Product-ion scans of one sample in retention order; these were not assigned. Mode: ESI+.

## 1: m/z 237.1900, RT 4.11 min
m=86.1163 i=100
m=87.1049 i=60

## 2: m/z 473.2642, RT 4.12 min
m=199.2190 i=4
m=251.7998 i=7
m=329.2370 i=6
m=331.2270 i=6
m=335.2963 i=4
m=356.9782 i=8
m=413.0823 i=5
m=415.2618 i=8
m=419.9803 i=10
m=425.5094 i=36
m=427.2039 i=7
m=437.3432 i=3
m=455.3809 i=14
m=456.1447 i=3
m=462.1735 i=8
m=467.4993 i=100

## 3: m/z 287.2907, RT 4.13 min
m=104.0572 i=12
m=128.0095 i=11
m=147.0888 i=100
m=269.1921 i=4

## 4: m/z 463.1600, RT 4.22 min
m=275.0082 i=14
m=351.0397 i=17
m=407.1022 i=100
m=463.1649 i=42

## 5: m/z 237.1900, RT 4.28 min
m=86.1400 i=100
m=87.1349 i=57

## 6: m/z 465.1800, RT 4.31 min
m=331.1411 i=4
m=387.1947 i=63
m=407.1482 i=3
m=408.1494 i=11
m=409.1013 i=51
m=433.1471 i=100
m=448.1739 i=4

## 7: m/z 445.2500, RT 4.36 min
m=152.0811 i=13
m=175.0441 i=15
m=222.1659 i=14
m=250.9630 i=13
m=274.9148 i=13
m=300.1425 i=25
m=325.8622 i=13
m=333.2040 i=15
m=341.0181 i=19
m=385.1864 i=18
m=405.3355 i=14
m=409.9429 i=15
m=445.2454 i=100

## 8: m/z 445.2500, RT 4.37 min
m=139.1401 i=9
m=149.0317 i=8
m=205.0734 i=14
m=230.1442 i=14
m=239.1462 i=9
m=279.1289 i=11
m=285.3071 i=8
m=312.3136 i=8
m=335.1177 i=11
m=348.2429 i=8
m=362.9573 i=15
m=369.2925 i=14
m=382.2661 i=22
m=385.1803 i=70
m=386.2656 i=18
m=387.3241 i=27
m=389.2268 i=12
m=401.0988 i=14
m=403.3315 i=8
m=409.2667 i=27
m=413.2530 i=12
m=414.3332 i=9
m=422.3478 i=9
m=426.2504 i=22
m=427.2523 i=94
m=428.2637 i=34
m=429.1382 i=100
m=436.7554 i=28

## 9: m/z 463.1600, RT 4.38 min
m=275.0083 i=9
m=351.0398 i=17
m=407.1022 i=100
m=463.1646 i=26

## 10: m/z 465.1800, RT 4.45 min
m=331.1322 i=4
m=387.1798 i=66
m=407.1995 i=5
m=408.1720 i=20
m=409.1186 i=37
m=433.1364 i=100

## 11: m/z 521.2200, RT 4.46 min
m=211.2422 i=18
m=219.1727 i=17
m=237.2117 i=16
m=280.9205 i=22
m=401.3532 i=49
m=419.0987 i=16
m=421.9940 i=15
m=428.6931 i=60
m=433.2150 i=14
m=436.2455 i=26
m=438.9178 i=28
m=444.1749 i=20
m=449.1914 i=25
m=453.2412 i=21
m=461.2253 i=44
m=462.2585 i=15
m=463.3268 i=37
m=465.1806 i=63
m=469.3747 i=15
m=471.3788 i=24
m=485.2640 i=31
m=489.4203 i=26
m=502.7637 i=78
m=503.3921 i=100
m=504.4071 i=53
m=509.7805 i=15
m=514.7570 i=14
m=515.3918 i=23

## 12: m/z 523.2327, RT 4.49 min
m=435.2703 i=4
m=463.0987 i=27
m=464.1860 i=10
m=465.1428 i=100
m=465.7549 i=4
m=505.0690 i=7
m=506.1998 i=4

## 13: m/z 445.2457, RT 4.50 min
m=206.0302 i=6
m=217.0608 i=9
m=240.8450 i=6
m=253.2273 i=6
m=263.3312 i=8
m=269.0900 i=8
m=279.2999 i=7
m=305.2672 i=10
m=307.3733 i=10
m=321.3004 i=7
m=347.2231 i=10
m=360.2583 i=17
m=382.2221 i=7
m=385.1505 i=79
m=387.2760 i=24
m=389.1713 i=10
m=393.0375 i=15
m=400.9939 i=6
m=403.4511 i=6
m=409.3089 i=25
m=415.0915 i=8
m=426.1160 i=14
m=427.2959 i=57
m=428.4455 i=26
m=429.1250 i=100
m=429.8729 i=6
m=434.7545 i=7
m=439.0820 i=6

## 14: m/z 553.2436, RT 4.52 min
m=91.8897 i=6
m=98.0794 i=5
m=123.1481 i=5
m=183.8450 i=5
m=195.0419 i=12
m=207.8069 i=6
m=233.7297 i=5
m=235.9257 i=6
m=349.7564 i=6
m=369.1818 i=18
m=426.0231 i=5
m=439.1271 i=49
m=495.1908 i=100
m=513.9305 i=6

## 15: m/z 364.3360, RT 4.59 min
m=105.0004 i=6
m=133.0842 i=4
m=134.0905 i=6
m=163.1171 i=21
m=164.1013 i=4
m=164.1232 i=67
m=191.1120 i=6
m=192.0960 i=7
m=192.1182 i=8
m=205.1055 i=53
m=206.1115 i=100
m=207.1176 i=23
m=224.1445 i=62
m=303.3092 i=23
m=304.3155 i=66
m=332.3103 i=3
m=345.3199 i=4
m=346.3283 i=4
m=364.3375 i=3

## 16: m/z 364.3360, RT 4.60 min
m=177.0108 i=3
m=205.0877 i=7
m=206.0966 i=8
m=223.2626 i=6
m=224.1289 i=94
m=225.1176 i=5
m=241.2170 i=5
m=242.1954 i=12
m=303.2921 i=12
m=304.2768 i=24
m=330.3313 i=4
m=331.2908 i=47
m=332.2665 i=100
m=344.2910 i=3
m=345.3244 i=18
m=346.2966 i=20

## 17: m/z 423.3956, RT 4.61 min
m=168.1165 i=9
m=177.2042 i=4
m=182.9119 i=11
m=196.1212 i=5
m=214.1088 i=13
m=240.3025 i=12
m=293.2885 i=5
m=326.2399 i=14
m=335.1320 i=6
m=339.1872 i=6
m=351.1921 i=4
m=363.2897 i=18
m=365.0451 i=47
m=367.1730 i=61
m=373.8482 i=4
m=377.2213 i=11
m=378.3629 i=12
m=379.4630 i=8
m=383.1491 i=10
m=387.4310 i=13
m=391.2630 i=6
m=393.8978 i=5
m=395.1815 i=8
m=400.1289 i=5
m=405.2110 i=100
m=406.2244 i=30
m=414.7175 i=10
m=415.3825 i=6

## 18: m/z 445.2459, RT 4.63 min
m=145.0702 i=4
m=221.1493 i=8
m=241.1503 i=10
m=265.0634 i=15
m=279.1176 i=15
m=281.2828 i=10
m=305.2761 i=24
m=307.1602 i=20
m=313.2397 i=11
m=315.0206 i=7
m=317.9713 i=9
m=327.2075 i=4
m=340.3275 i=17
m=343.0386 i=9
m=349.3799 i=14
m=363.2297 i=13
m=367.3852 i=23
m=382.1680 i=5
m=385.0642 i=66
m=387.3669 i=27
m=389.1101 i=42
m=403.2202 i=100
m=406.1571 i=30
m=409.4196 i=38
m=413.2061 i=17
m=427.3502 i=70
m=429.1182 i=68
m=436.8054 i=40

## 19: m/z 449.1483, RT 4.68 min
m=147.1169 i=5
m=260.9925 i=34
m=337.0238 i=55
m=354.1917 i=4
m=393.0865 i=100
m=449.1485 i=43

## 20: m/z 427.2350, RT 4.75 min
m=111.1349 i=5
m=129.0482 i=6
m=185.1482 i=56
m=203.0960 i=19
m=225.1966 i=5
m=227.1938 i=4
m=253.2980 i=5
m=269.1896 i=73
m=287.2433 i=9
m=297.2421 i=19
m=315.2230 i=100
m=333.9273 i=26
m=334.8317 i=30
m=342.3424 i=11
m=362.9948 i=7
m=367.1808 i=48
m=369.3431 i=11
m=371.1588 i=15
m=380.2372 i=6
m=381.1887 i=9
m=382.3259 i=5
m=383.1497 i=16
m=385.1388 i=14
m=386.3049 i=10
m=391.3163 i=17
m=408.3091 i=13
m=409.2923 i=71
m=410.3391 i=68

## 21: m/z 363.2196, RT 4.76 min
m=73.0884 i=4
m=99.1211 i=7
m=105.0287 i=5
m=169.1681 i=19
m=177.0044 i=26
m=241.1213 i=100
m=291.1762 i=18
m=345.2417 i=13

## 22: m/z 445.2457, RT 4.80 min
m=205.0255 i=13
m=221.0403 i=9
m=239.1758 i=9
m=299.2521 i=15
m=315.1512 i=21
m=317.2114 i=18
m=325.1446 i=10
m=333.1450 i=21
m=335.1881 i=7
m=341.1252 i=19
m=343.1914 i=12
m=360.3041 i=13
m=363.0569 i=21
m=373.2932 i=19
m=378.9414 i=10
m=382.2901 i=17
m=385.1558 i=100
m=387.2924 i=47
m=389.1894 i=48
m=399.3369 i=14
m=401.1657 i=13
m=403.3052 i=22
m=409.2319 i=18
m=421.9093 i=13
m=427.2451 i=93
m=428.4742 i=28
m=429.2201 i=62
m=437.0294 i=25

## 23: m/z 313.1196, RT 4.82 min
m=83.0683 i=60
m=174.9819 i=26
m=227.0252 i=8
m=256.9969 i=100
m=295.1194 i=7

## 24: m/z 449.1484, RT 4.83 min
m=147.1170 i=4
m=260.9925 i=31
m=337.0238 i=55
m=354.1915 i=7
m=392.1461 i=3
m=393.0865 i=100
m=449.1488 i=41

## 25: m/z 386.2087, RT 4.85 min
m=264.1729 i=4
m=313.1394 i=11
m=314.1368 i=80
m=326.2070 i=8
m=342.2712 i=3
m=350.3738 i=4
m=368.2477 i=19
m=369.1402 i=100

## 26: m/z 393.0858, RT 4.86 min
m=163.0156 i=5
m=239.0469 i=4
m=337.0238 i=100
m=393.0865 i=94

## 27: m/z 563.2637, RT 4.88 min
m=333.1831 i=4
m=405.2350 i=3
m=443.2474 i=5
m=449.1976 i=3
m=451.1505 i=9
m=463.1488 i=7
m=464.3083 i=6
m=465.3889 i=3
m=470.9153 i=3
m=496.7054 i=4
m=502.9953 i=17
m=504.4060 i=10
m=505.1721 i=14
m=507.0714 i=100
m=512.8315 i=4
m=519.0577 i=9
m=527.0429 i=5
m=531.2144 i=5
m=544.4802 i=9
m=545.3085 i=30
m=546.1338 i=16
m=554.4541 i=6

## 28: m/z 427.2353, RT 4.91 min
m=109.0479 i=5
m=129.0201 i=15
m=185.2291 i=24
m=203.2310 i=13
m=227.1682 i=9
m=245.1699 i=5
m=269.2439 i=28
m=287.3261 i=19
m=296.9604 i=33
m=310.7207 i=8
m=315.3193 i=100
m=325.7645 i=5
m=334.4042 i=32
m=335.1498 i=10
m=341.3458 i=4
m=366.1772 i=8
m=367.2320 i=17
m=369.4503 i=11
m=371.2395 i=14
m=381.6753 i=11
m=382.7771 i=9
m=384.2707 i=5
m=386.2570 i=5
m=391.2326 i=13
m=396.7217 i=8
m=404.9448 i=7
m=409.2724 i=61
m=410.3408 i=26

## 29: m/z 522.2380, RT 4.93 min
m=211.1167 i=5
m=237.1293 i=5
m=303.1707 i=6
m=392.2514 i=4
m=401.1004 i=9
m=421.9440 i=4
m=428.9542 i=17
m=429.8254 i=4
m=445.0139 i=3
m=448.2280 i=5
m=449.1128 i=100
m=449.9592 i=4
m=462.3486 i=4
m=463.0544 i=12
m=464.2468 i=11
m=466.1722 i=17
m=469.4009 i=27
m=480.9444 i=6
m=481.6736 i=12
m=485.2110 i=4
m=503.5571 i=11
m=504.3433 i=24
m=505.1618 i=42
m=510.4537 i=7
m=516.0989 i=48
m=516.7742 i=7

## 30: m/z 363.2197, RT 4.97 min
m=73.0245 i=4
m=85.0939 i=7
m=99.1007 i=7
m=105.0005 i=4
m=113.1252 i=6
m=169.1565 i=18
m=177.0043 i=24
m=241.1538 i=100
m=291.1501 i=16
m=345.1885 i=12

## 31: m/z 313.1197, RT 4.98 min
m=83.1059 i=56
m=174.9904 i=21
m=221.1468 i=3
m=227.1125 i=9
m=230.9312 i=4
m=239.1186 i=4
m=253.0379 i=9
m=257.0481 i=100
m=267.1475 i=5
m=271.0875 i=6
m=277.1810 i=3
m=283.3032 i=3
m=285.3474 i=4
m=295.2427 i=23

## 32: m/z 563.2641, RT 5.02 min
m=463.1508 i=5
m=470.8375 i=6
m=503.0519 i=13
m=504.3776 i=5
m=505.0904 i=7
m=506.4055 i=7
m=507.1191 i=100
m=517.0306 i=3
m=543.0344 i=3
m=545.1338 i=13
m=546.1048 i=7
m=554.1925 i=3

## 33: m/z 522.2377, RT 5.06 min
m=422.0883 i=7
m=448.3385 i=7
m=449.1334 i=100
m=449.7350 i=6
m=466.2268 i=13
m=504.3767 i=15
m=505.2236 i=44

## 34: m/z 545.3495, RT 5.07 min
m=221.0616 i=4
m=237.8218 i=4
m=305.1889 i=11
m=358.7846 i=4
m=387.1628 i=5
m=419.2673 i=3
m=443.2231 i=3
m=452.0947 i=5
m=459.8693 i=7
m=462.8782 i=7
m=473.2281 i=4
m=475.1867 i=5
m=478.3351 i=87
m=479.0376 i=10
m=482.3688 i=14
m=485.0916 i=44
m=486.1928 i=7
m=487.1819 i=17
m=488.1419 i=100
m=489.0614 i=82
m=495.0098 i=15
m=498.7634 i=7
m=499.4199 i=3
m=502.8701 i=7
m=509.1412 i=8
m=527.2863 i=12
m=528.3721 i=6
m=536.2455 i=9

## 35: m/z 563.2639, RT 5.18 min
m=443.4101 i=5
m=483.8992 i=3
m=493.0027 i=6
m=503.1123 i=15
m=504.3191 i=6
m=505.1802 i=7
m=507.0726 i=100
m=512.8838 i=4
m=517.3821 i=4
m=545.2830 i=13
m=554.9661 i=3

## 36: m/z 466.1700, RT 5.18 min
m=104.0842 i=13
m=184.0539 i=27
m=448.3540 i=100
m=449.1718 i=63

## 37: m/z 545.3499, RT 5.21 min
m=190.2340 i=5
m=211.0079 i=6
m=295.6899 i=11
m=305.3053 i=5
m=322.3900 i=5
m=362.3987 i=7
m=408.1509 i=8
m=419.1875 i=7
m=425.7853 i=13
m=443.3316 i=5
m=446.3129 i=5
m=446.9823 i=10
m=460.4308 i=10
m=472.4925 i=19
m=478.3194 i=100
m=479.0264 i=7
m=485.1886 i=40
m=487.4344 i=5
m=488.1748 i=8
m=489.2479 i=7
m=490.7885 i=12
m=499.4235 i=11
m=515.4013 i=16
m=523.2977 i=21
m=526.3782 i=11
m=527.2214 i=13
m=528.1664 i=7
m=539.4735 i=31

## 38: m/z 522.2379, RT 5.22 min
m=237.1767 i=4
m=347.3299 i=5
m=372.8269 i=4
m=422.0843 i=61
m=422.7811 i=22
m=449.0869 i=100
m=459.2018 i=4
m=462.1154 i=9
m=464.2670 i=17
m=466.1835 i=12
m=475.4888 i=4
m=476.3043 i=16
m=480.9410 i=7
m=503.4384 i=4
m=504.4077 i=18
m=505.1827 i=34
m=513.3073 i=6
m=513.9170 i=4

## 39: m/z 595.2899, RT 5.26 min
m=213.0539 i=3
m=409.1070 i=5
m=425.1122 i=26
m=481.1754 i=100
m=539.2290 i=8

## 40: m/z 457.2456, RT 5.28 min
m=156.1124 i=100
m=250.9047 i=7
m=337.3535 i=4
m=355.3337 i=4
m=357.3036 i=4
m=372.3007 i=8
m=383.1805 i=5
m=384.8304 i=11
m=390.2319 i=51
m=391.0195 i=8
m=395.9951 i=5
m=397.2126 i=27
m=398.3964 i=19
m=400.3429 i=6
m=401.0629 i=8
m=411.2629 i=7
m=412.1143 i=6
m=413.1797 i=37
m=414.4189 i=8
m=415.3235 i=4
m=416.2323 i=5
m=421.4026 i=11
m=425.2615 i=5
m=438.7303 i=8
m=439.3447 i=34
m=440.4470 i=6
m=448.8524 i=4
m=457.2462 i=50

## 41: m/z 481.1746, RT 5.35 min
m=165.0312 i=5
m=181.0261 i=14
m=189.0311 i=7
m=195.0418 i=34
m=245.0938 i=18
m=313.1200 i=7
m=369.0503 i=12
m=369.1824 i=8
m=425.1124 i=100
m=481.1751 i=32

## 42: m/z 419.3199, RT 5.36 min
m=133.0842 i=5
m=134.0904 i=4
m=162.1107 i=23
m=163.1168 i=47
m=190.0835 i=6
m=191.0896 i=90
m=192.0957 i=100
m=208.1160 i=3
m=209.1223 i=66
m=372.3093 i=4
m=373.3151 i=8

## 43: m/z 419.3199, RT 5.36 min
m=163.1285 i=6
m=191.1225 i=15
m=192.1094 i=13
m=208.2405 i=13
m=209.1225 i=100
m=372.3256 i=7
m=373.3003 i=10
m=400.3289 i=17
m=401.3036 i=27

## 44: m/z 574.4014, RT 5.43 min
m=184.1111 i=4
m=350.0723 i=4
m=417.0959 i=3
m=471.0838 i=7
m=473.0788 i=3
m=474.2581 i=3
m=481.2299 i=6
m=487.5336 i=4
m=488.3101 i=4
m=492.0687 i=4
m=497.3910 i=5
m=501.6661 i=8
m=503.1013 i=6
m=507.5523 i=100
m=508.4273 i=3
m=514.2151 i=6
m=516.2532 i=6
m=518.1584 i=7
m=556.2358 i=23
m=557.2526 i=20
m=565.2056 i=9

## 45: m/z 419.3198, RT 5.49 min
m=133.0841 i=4
m=134.0904 i=4
m=162.1106 i=23
m=163.1168 i=46
m=190.0835 i=6
m=191.0896 i=89
m=192.0957 i=100
m=208.1162 i=3
m=209.1223 i=67
m=372.3096 i=4
m=373.3152 i=8

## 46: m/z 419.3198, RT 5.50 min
m=163.1138 i=6
m=191.0901 i=14
m=192.0858 i=13
m=208.1765 i=10
m=209.0712 i=100
m=372.2888 i=7
m=373.2757 i=10
m=400.3250 i=19
m=401.3027 i=25

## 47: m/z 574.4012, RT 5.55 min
m=273.8717 i=15
m=358.3368 i=11
m=471.0882 i=100
m=474.4815 i=9
m=475.2161 i=11
m=478.8814 i=9
m=481.1576 i=92
m=481.8549 i=47
m=482.5318 i=11
m=487.5356 i=25
m=488.3885 i=24
m=497.2548 i=25
m=502.3638 i=24
m=503.4015 i=11
m=507.6812 i=19
m=511.7843 i=24
m=512.5231 i=17
m=514.2097 i=19
m=516.3123 i=44
m=517.6548 i=33
m=518.4998 i=10
m=532.7722 i=10
m=539.3080 i=12
m=548.3699 i=10
m=556.2104 i=71
m=557.3648 i=61
m=565.2531 i=18
m=566.1238 i=23

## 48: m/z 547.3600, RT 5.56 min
m=132.9406 i=5
m=135.1017 i=6
m=177.1058 i=4
m=237.2429 i=6
m=271.1353 i=4
m=274.3060 i=4
m=306.3734 i=5
m=371.2226 i=7
m=431.0921 i=6
m=432.3154 i=4
m=446.7372 i=9
m=458.3385 i=5
m=462.3314 i=4
m=464.7521 i=4
m=465.5495 i=8
m=475.2630 i=4
m=487.2208 i=47
m=488.2712 i=21
m=489.3344 i=8
m=491.4542 i=4
m=499.5000 i=12
m=503.2054 i=6
m=528.5410 i=6
m=529.3791 i=64
m=530.4536 i=100
m=537.8878 i=12
m=538.6387 i=23
m=541.6412 i=13

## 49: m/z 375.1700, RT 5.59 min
m=263.0471 i=27
m=319.1096 i=98
m=375.1724 i=100

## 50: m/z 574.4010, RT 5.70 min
m=221.1720 i=8
m=273.7945 i=4
m=352.0075 i=7
m=378.7741 i=5
m=381.2270 i=13
m=389.6718 i=7
m=395.9760 i=3
m=411.2795 i=8
m=411.9835 i=3
m=425.4713 i=8
m=433.6630 i=6
m=440.1372 i=3
m=444.5135 i=5
m=455.7535 i=4
m=488.4596 i=6
m=497.3016 i=6
m=502.7791 i=6
m=507.7114 i=4
m=516.3235 i=4
m=520.4530 i=59
m=524.7830 i=100
m=548.3154 i=12
m=556.5944 i=8
m=559.4008 i=7
m=565.6346 i=9
m=574.3958 i=11

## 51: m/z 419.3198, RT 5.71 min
m=133.0841 i=5
m=134.0905 i=4
m=162.1107 i=23
m=163.1169 i=48
m=190.0836 i=5
m=191.0897 i=88
m=192.0957 i=100
m=209.1223 i=69
m=372.3096 i=5
m=373.3153 i=8

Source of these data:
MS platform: LTQ Velos ETD
Method: lipidomics LC-MS/MS positive mode
Run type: pooled QC
Title: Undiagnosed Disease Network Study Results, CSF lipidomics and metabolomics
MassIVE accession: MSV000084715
